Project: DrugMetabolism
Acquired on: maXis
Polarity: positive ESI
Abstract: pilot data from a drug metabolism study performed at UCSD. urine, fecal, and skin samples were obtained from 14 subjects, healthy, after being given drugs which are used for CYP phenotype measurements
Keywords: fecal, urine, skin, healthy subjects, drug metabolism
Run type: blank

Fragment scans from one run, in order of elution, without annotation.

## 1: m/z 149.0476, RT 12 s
105.031  1.00
115.016  0.21
116.020  0.23
118.008  0.21
132.001  0.43

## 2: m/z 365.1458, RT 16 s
177.160  0.86
230.920  0.64
266.973  0.79
272.980  0.89
289.139  0.64
299.134  0.93
305.850  0.57
307.942  0.68
315.885  1.00
323.872  0.68
329.122  0.61
341.198  0.82
341.873  0.82

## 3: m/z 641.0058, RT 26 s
123.041  0.38
270.976  0.33
283.028  0.84
327.040  0.44
327.148  0.41
333.868  0.39
347.898  0.30
350.790  0.33
418.023  0.28
436.963  0.28
455.107  0.30
457.994  0.33
482.932  0.38
499.678  0.46
531.887  0.26
541.994  0.44
569.928  0.31
596.850  0.31
597.914  0.30
602.009  0.84
610.798  0.26
641.007  1.00

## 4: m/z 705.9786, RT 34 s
80.943  0.06
338.115  0.14
351.877  0.05
409.105  0.04
436.234  0.05
440.885  0.04
440.960  0.06
471.044  0.05
486.809  0.05
520.999  0.05
548.419  0.06
568.867  0.05
591.806  0.05
602.031  0.04
609.198  0.04
615.845  0.04
618.526  0.06
622.026  0.04
628.760  0.08
630.439  0.07
644.009  1.00
645.021  0.17
646.040  0.03
665.723  0.03
689.985  0.06
701.985  0.05
704.020  0.05
705.973  0.20

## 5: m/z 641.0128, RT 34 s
105.033  0.76
275.080  0.58
302.927  0.70
337.081  0.52
339.140  0.52
374.883  0.73
391.036  0.61
402.878  0.58
415.676  0.61
431.244  1.00
469.121  0.55
475.990  0.52
494.026  0.55
498.916  0.52
544.107  0.82
562.021  0.55
592.856  0.79
602.031  0.79
602.064  0.58

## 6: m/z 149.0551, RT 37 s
105.033  0.04
106.029  0.06
131.992  0.06
149.058  1.00

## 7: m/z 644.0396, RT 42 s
305.822  0.15
370.040  0.18
385.268  0.13
423.416  0.16
429.085  0.16
462.868  0.14
488.948  0.16
501.988  0.19
536.850  0.21
568.464  0.18
571.008  0.12
586.917  0.17
602.001  0.23
602.034  0.23
634.976  0.12
641.008  1.00
642.015  0.16
642.215  0.16

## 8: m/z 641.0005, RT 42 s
335.101  0.38
338.894  0.42
373.829  0.40
410.804  0.42
466.909  0.38
503.592  0.66
517.061  0.52
531.774  0.42
540.983  0.60
544.829  0.46
555.320  0.38
564.982  0.44
568.109  0.38
584.846  0.36
599.965  0.36
602.045  1.00
619.912  0.36

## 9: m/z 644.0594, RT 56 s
149.054  0.27
281.200  0.39
338.146  0.37
430.883  0.37
470.923  0.24
484.999  0.27
503.413  0.49
516.777  0.28
602.034  0.41
639.974  0.24
641.006  1.00
641.242  0.30

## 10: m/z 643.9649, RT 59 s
105.026  0.46
300.907  0.56
337.110  0.38
415.975  0.32
446.813  0.50
478.944  0.54
481.918  0.44
486.847  0.48
498.049  0.44
498.980  0.38
519.949  0.36
537.779  0.32
561.548  0.42
572.790  0.52
602.025  1.00
640.945  0.68
641.504  0.62
641.943  0.38
641.994  0.42

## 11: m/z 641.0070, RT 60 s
373.968  0.31
374.922  0.31
407.024  0.31
470.903  0.31
483.870  0.38
485.381  0.36
530.844  0.47
585.036  0.33
588.711  0.36
593.738  0.25
602.018  1.00
612.950  0.39
622.014  0.56
633.289  0.28

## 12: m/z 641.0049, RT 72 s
289.976  0.81
312.952  0.50
333.010  0.50
374.961  0.56
416.348  0.61
468.797  0.78
490.849  0.56
497.840  0.56
520.168  0.44
562.878  0.94
565.939  0.83
581.895  0.86
599.088  0.94
602.026  1.00
637.955  0.53
639.036  0.50
641.001  0.72

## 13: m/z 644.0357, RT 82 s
301.055  0.23
332.986  0.18
417.319  0.26
561.707  0.24
580.745  0.18
580.800  0.19
583.680  0.17
593.108  0.17
594.043  0.26
602.030  0.37
607.287  0.16
640.999  1.00

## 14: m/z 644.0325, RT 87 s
161.061  0.26
285.070  0.26
291.923  0.22
491.045  0.19
526.982  0.26
532.761  0.21
539.703  0.32
562.262  0.28
573.167  0.22
582.016  0.19
584.736  0.21
588.705  0.19
623.024  0.21
638.014  0.48
641.005  1.00
642.489  0.45

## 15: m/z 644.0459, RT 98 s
204.955  0.26
327.234  0.23
334.105  0.39
337.091  0.19
396.715  0.19
477.818  0.25
477.995  0.23
485.924  0.24
492.891  0.18
520.065  0.20
550.741  0.21
601.958  0.20
602.013  0.65
603.023  0.23
611.053  0.20
614.001  0.19
641.000  1.00

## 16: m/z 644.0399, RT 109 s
464.818  0.25
515.052  0.24
516.975  0.26
522.010  0.19
550.311  0.29
573.736  0.34
598.078  0.20
603.029  0.21
615.088  0.26
617.556  0.18
641.003  1.00

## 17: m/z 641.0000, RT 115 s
399.120  0.18
424.932  0.25
444.099  0.17
451.823  0.17
456.376  0.16
480.013  0.15
544.934  0.17
569.894  0.13
586.355  0.21
595.814  0.13
602.031  0.57
604.036  0.26
622.000  0.15
622.043  0.22
640.998  1.00

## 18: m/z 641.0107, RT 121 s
276.126  0.16
337.103  0.16
399.117  0.17
404.044  0.17
408.861  0.16
497.158  0.19
534.808  0.21
535.933  0.19
551.923  0.22
560.483  0.31
561.964  0.19
595.970  0.17
596.927  0.19
602.022  1.00
603.010  0.15
625.037  0.19
637.967  0.18
638.348  0.16

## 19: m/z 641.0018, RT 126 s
331.120  0.17
337.109  0.47
338.106  0.20
365.136  0.22
409.029  0.20
419.003  0.24
463.408  0.20
474.436  0.26
479.371  0.28
483.465  0.30
502.034  0.22
513.004  0.35
513.127  0.30
530.989  0.26
547.011  0.31
550.798  0.21
557.755  0.17
582.020  0.22
583.019  0.24
599.805  0.17
599.927  0.22
614.876  0.26
618.956  0.18
629.039  0.18
641.005  1.00

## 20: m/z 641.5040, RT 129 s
163.072  0.26
247.934  0.28
290.898  0.43
325.159  0.31
334.101  0.42
372.860  0.26
387.037  0.24
395.470  0.44
471.808  0.38
472.964  0.39
488.298  0.25
518.008  0.25
520.789  0.51
521.997  0.24
531.426  0.40
543.001  0.38
552.057  0.29
562.009  0.24
570.745  0.24
580.954  0.24
602.009  1.00
604.018  0.32
612.890  0.24

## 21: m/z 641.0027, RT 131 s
91.966  0.33
297.114  0.36
326.941  0.30
402.907  0.30
407.030  0.43
414.986  0.61
449.900  0.31
464.940  0.26
543.984  0.41
580.592  0.38
598.070  0.36
601.584  0.26
602.024  0.82
603.036  0.66
604.067  0.34
614.989  0.36
622.023  0.30
641.008  1.00

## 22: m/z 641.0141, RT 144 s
335.977  0.20
388.864  0.24
392.858  0.26
401.184  0.28
418.943  0.34
428.807  0.26
430.780  0.20
453.887  0.29
460.115  0.27
461.529  0.37
472.774  0.23
498.963  0.21
500.834  0.28
518.003  0.21
518.988  0.22
521.001  0.38
534.900  0.26
538.745  0.29
543.782  0.20
546.931  0.29
566.069  0.27
567.399  0.27
597.956  0.27
600.003  0.30
602.022  1.00
603.013  0.50
623.029  0.38

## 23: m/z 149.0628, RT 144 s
105.030  1.00
108.981  0.44
131.996  0.35

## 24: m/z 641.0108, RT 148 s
163.000  0.47
186.916  0.51
288.221  0.55
291.010  0.38
304.015  0.47
334.101  0.36
344.937  0.42
356.775  0.40
388.909  0.36
422.944  0.43
438.969  0.51
455.986  0.43
473.111  0.42
475.082  0.38
476.995  0.49
477.996  0.58
508.454  0.51
512.482  0.36
521.980  0.51
523.825  0.40
532.107  0.38
540.019  0.43
542.477  0.38
581.117  0.40
591.492  0.42
602.027  1.00
602.064  0.38
603.037  0.40

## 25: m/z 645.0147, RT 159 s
230.074  0.28
253.189  0.25
270.854  0.40
295.194  0.46
337.088  0.35
364.958  0.32
377.002  0.28
418.884  0.28
419.887  0.25
430.188  0.39
454.546  0.26
458.091  0.29
470.309  0.36
530.640  0.31
552.977  0.47
559.017  0.43
568.972  0.46
575.890  0.28
591.443  0.26
596.494  0.44
600.778  0.28
603.019  0.43
622.046  0.35
631.497  0.26
641.515  0.36
642.936  0.76
643.021  0.28
645.015  1.00

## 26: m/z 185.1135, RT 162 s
102.944  0.05
105.931  0.07
142.094  0.05
145.103  0.15
157.118  0.05
158.980  0.05
162.053  0.05
163.112  0.13
163.932  0.11
165.975  0.09
171.962  0.06
179.955  0.04
181.131  0.05
185.113  1.00

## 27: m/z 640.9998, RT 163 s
142.024  0.20
228.893  0.14
295.055  0.22
296.940  0.20
337.106  0.16
346.995  0.22
358.025  0.22
363.054  0.30
455.990  0.13
459.835  0.13
491.354  0.16
499.998  0.20
501.982  0.25
510.675  0.14
513.277  0.13
536.894  0.19
550.915  0.16
558.633  0.16
570.010  0.16
576.002  0.17
602.022  0.79
603.047  0.14
620.954  0.20
638.926  0.13
641.003  1.00

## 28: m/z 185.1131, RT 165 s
89.038  0.07
142.999  0.09
146.087  0.06
155.970  0.05
159.970  0.08
162.053  0.12
163.111  0.29
163.937  0.05
179.979  0.14
185.114  1.00

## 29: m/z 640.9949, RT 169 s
150.062  0.40
188.920  0.25
272.950  0.45
299.970  0.43
318.996  0.34
324.147  0.27
337.109  0.34
365.068  0.28
373.070  0.28
405.001  0.42
426.441  0.27
433.788  0.34
445.005  0.27
445.511  0.43
452.960  0.25
506.753  0.34
521.874  0.34
546.914  0.34
567.878  0.40
569.872  0.34
602.011  1.00
603.018  0.33
607.331  0.39
613.368  0.70
613.806  0.46
620.974  0.37
621.072  0.25
636.882  0.34

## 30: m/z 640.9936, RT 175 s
193.998  0.21
239.072  0.17
254.918  0.18
280.229  0.18
310.846  0.24
311.955  0.18
338.036  0.14
338.096  0.21
339.085  0.17
365.147  0.18
385.129  0.18
386.904  0.13
389.896  0.22
399.089  0.24
417.128  0.15
477.994  0.18
515.527  0.15
558.090  0.14
583.025  0.17
602.025  1.00
604.039  0.18
606.341  0.17
608.644  0.21
617.286  0.18
622.032  0.16
628.862  0.25
630.999  0.14
641.000  0.63

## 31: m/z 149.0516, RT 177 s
105.029  1.00
122.016  0.34
130.003  0.32
132.002  0.80
146.032  0.45

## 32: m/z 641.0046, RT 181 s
120.963  0.54
185.953  0.51
325.274  0.56
328.959  1.00
334.093  0.68
337.090  0.51
365.132  0.59
375.056  0.51
444.100  0.49
452.897  0.46
478.966  0.66
484.787  0.56
511.363  0.61
516.763  0.78
520.442  0.54
535.030  0.44
540.032  0.71
546.780  0.54
557.075  0.54
571.948  0.44
580.889  0.68
582.188  0.46
593.777  0.51
599.013  0.66
602.042  0.93
603.023  0.46
607.043  0.56
632.047  0.61

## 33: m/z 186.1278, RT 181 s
93.031  0.06
125.058  0.06
127.091  0.09
135.089  0.06
135.977  0.05
144.038  0.10
145.099  0.11
161.098  0.06
162.893  0.08
163.021  0.10
163.111  1.00
164.118  0.06
174.971  0.07
179.108  0.07
181.125  0.05

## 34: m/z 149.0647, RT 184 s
105.029  1.00
106.033  0.16

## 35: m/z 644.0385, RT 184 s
168.007  0.92
225.176  0.61
311.191  0.71
334.102  0.74
335.007  0.89
339.057  0.63
391.973  0.50
404.994  0.55
432.763  0.74
452.946  0.79
476.274  0.58
486.974  0.76
527.006  0.55
541.182  0.53
555.840  0.58
562.468  0.55
565.012  0.76
577.989  0.58
580.284  0.66
602.017  0.84
603.025  0.53
604.041  0.82
609.012  1.00
611.496  0.55
622.040  0.58
641.010  1.00
641.044  0.95
641.096  0.58

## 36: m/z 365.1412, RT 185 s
84.081  0.04
113.004  0.02
163.066  0.02
204.917  0.02
236.034  0.02
264.899  0.01
296.978  0.02
297.065  0.03
299.132  0.01
309.969  0.02
312.011  0.02
321.066  0.02
337.075  0.02
346.926  0.01
365.138  1.00

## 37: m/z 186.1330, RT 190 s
75.023  0.05
89.037  0.06
93.031  0.04
103.054  0.03
108.081  0.03
117.074  0.04
127.090  0.11
143.910  0.06
144.941  0.03
145.102  0.31
147.095  0.03
158.055  0.05
162.994  0.04
163.113  1.00
164.058  0.06
164.118  0.07
174.004  0.05
179.974  0.04
181.012  0.03
181.123  0.19
182.116  0.05
186.132  0.20

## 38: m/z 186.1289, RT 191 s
75.021  0.06
114.952  0.07
121.065  0.06
127.090  0.10
129.088  0.07
143.955  0.04
143.987  0.06
145.104  0.12
151.071  0.04
153.052  0.07
157.054  0.09
163.112  1.00
164.120  0.13
172.038  0.08
175.000  0.05
181.107  0.05
181.128  0.09
181.951  0.09
182.123  0.06
186.132  0.28

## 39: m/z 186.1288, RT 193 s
89.039  0.07
91.041  0.05
117.975  0.05
121.066  0.11
121.098  0.07
127.089  0.37
132.977  0.07
141.958  0.05
143.978  0.05
144.087  0.05
145.099  0.43
146.098  0.04
153.102  0.05
162.007  0.07
163.112  1.00
164.117  0.05
170.057  0.05
181.125  0.41
181.953  0.04
182.129  0.07
186.128  0.11

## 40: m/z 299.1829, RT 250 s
105.032  0.07
163.113  0.06
163.984  0.05
240.269  0.04
243.216  0.06
253.180  0.04
253.962  0.07
262.933  0.06
275.254  0.05
276.936  0.05
299.181  1.00

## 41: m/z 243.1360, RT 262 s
116.996  0.07
128.955  0.06
160.074  0.05
166.978  0.06
198.974  0.10
203.934  0.05
206.085  0.06
208.947  0.09
218.864  0.07
220.021  0.06
226.179  0.08
236.026  0.05
243.136  1.00

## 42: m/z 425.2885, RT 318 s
90.971  0.08
173.077  0.07
180.986  0.05
207.074  0.08
266.267  0.10
295.099  0.07
298.321  0.07
327.837  0.09
347.263  0.07
365.141  0.05
370.247  0.06
377.160  0.06
378.805  0.07
379.179  0.06
380.258  0.07
387.332  0.06
398.903  0.07
401.253  0.10
423.200  0.10
423.237  0.05
423.283  0.06
425.288  1.00

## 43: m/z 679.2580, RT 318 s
176.991  0.06
179.005  0.09
337.100  0.71
338.112  0.27
339.120  0.09
347.859  0.05
353.290  0.10
361.227  0.06
365.134  1.00
366.142  0.35
366.688  0.08
366.772  0.06
368.230  0.06
577.305  0.06
677.453  0.12
677.562  0.09

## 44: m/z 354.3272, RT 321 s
77.002  0.09
77.018  0.08
89.032  0.06
93.034  0.06
95.014  0.06
96.011  0.06
101.037  0.08
103.054  0.06
115.073  0.06
140.082  0.05
141.102  0.07
147.080  0.13
149.098  0.05
155.122  0.05
177.124  0.07
185.088  0.06
219.176  0.05
293.166  0.05
293.687  0.05
295.275  0.07
307.242  0.07
313.295  0.17
314.272  0.05
331.304  1.00
331.355  0.05
332.207  0.08
332.305  0.09
349.312  0.19

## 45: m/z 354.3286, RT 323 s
75.022  0.13
77.005  0.14
81.065  0.07
95.011  0.08
99.057  0.07
107.047  0.06
113.075  0.08
115.055  0.07
117.070  0.08
118.071  0.08
127.088  0.07
129.072  0.07
147.077  0.15
191.027  0.10
197.188  0.08
208.978  0.08
261.146  0.06
278.118  0.07
283.246  0.06
284.247  0.06
295.283  0.14
296.232  0.06
313.292  0.49
314.276  0.12
331.306  1.00
332.309  0.21
333.305  0.08
349.309  0.12

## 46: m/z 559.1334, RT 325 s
123.035  0.02
150.071  0.01
161.069  0.01
223.067  0.02
224.063  0.02
225.044  0.02
225.066  0.03
281.052  0.02
283.028  0.01
283.051  0.02
286.025  0.01
301.067  0.01
338.145  0.01
356.075  0.01
357.073  0.01
372.096  0.03
373.093  0.02
375.094  0.01
376.946  0.02
447.130  0.01
468.980  0.01
469.116  0.01
471.041  0.01
479.394  0.01
504.102  0.01
511.695  0.01
516.026  0.01
559.131  1.00

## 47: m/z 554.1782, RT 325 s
223.064  0.67
224.063  0.10
225.049  0.22
226.037  0.11
258.899  0.09
266.994  0.13
281.049  0.15
282.055  0.10
284.046  0.08
285.010  0.23
297.082  0.30
299.064  0.52
300.069  0.21
355.071  0.82
356.073  0.30
356.171  0.08
357.068  0.24
358.064  0.15
371.101  1.00
372.098  0.19
373.097  0.21
430.085  0.08
445.115  0.08
446.134  0.08
532.207  0.12
550.620  0.12
551.626  0.36
551.663  0.11

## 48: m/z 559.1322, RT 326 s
82.942  0.01
90.968  0.01
124.034  0.01
203.864  0.01
223.064  0.04
225.054  0.03
227.038  0.01
286.998  0.01
289.209  0.01
300.083  0.01
301.067  0.01
302.085  0.01
309.188  0.01
337.100  0.01
355.074  0.02
356.075  0.01
356.092  0.02
357.065  0.03
358.059  0.01
371.103  0.02
372.108  0.02
373.097  0.04
432.096  0.01
433.087  0.01
467.286  0.01
508.105  0.01
548.088  0.01
559.132  1.00

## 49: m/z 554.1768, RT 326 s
149.039  0.09
199.026  0.11
207.033  0.16
220.038  0.09
223.062  0.79
224.062  0.16
225.043  0.30
267.000  0.11
281.051  0.13
283.033  0.10
285.005  0.36
297.086  0.19
298.074  0.15
299.058  0.30
341.021  0.11
355.069  0.84
356.072  0.52
357.074  0.32
359.031  0.13
361.023  0.10
371.103  1.00
372.102  0.34
373.096  0.34
415.041  0.14
445.142  0.10
550.619  0.12
551.630  0.19
552.626  0.08

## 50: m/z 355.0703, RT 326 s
75.025  0.08
76.998  0.21
95.014  0.07
117.072  0.12
118.076  0.15
127.058  0.12
129.066  0.06
132.087  0.07
147.077  0.18
153.170  0.06
171.104  0.08
191.154  0.10
203.023  0.08
261.223  0.06
275.243  0.09
285.014  0.12
287.261  0.08
295.284  0.14
301.255  0.06
313.299  0.14
314.309  0.07
331.302  1.00
332.303  0.12
333.298  0.11
349.300  0.08
350.131  0.06
351.653  0.06
353.155  0.10

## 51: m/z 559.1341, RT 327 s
214.958  0.01
223.065  0.04
225.041  0.03
225.065  0.04
227.930  0.02
249.083  0.01
260.804  0.01
283.042  0.02
285.016  0.01
297.085  0.02
313.292  0.02
314.299  0.02
337.091  0.02
344.764  0.01
355.071  0.02
356.074  0.02
357.069  0.02
358.064  0.03
359.069  0.02
371.098  0.04
372.097  0.04
390.690  0.02
433.084  0.02
459.226  0.02
498.876  0.02
514.364  0.02
532.983  0.02
559.130  1.00
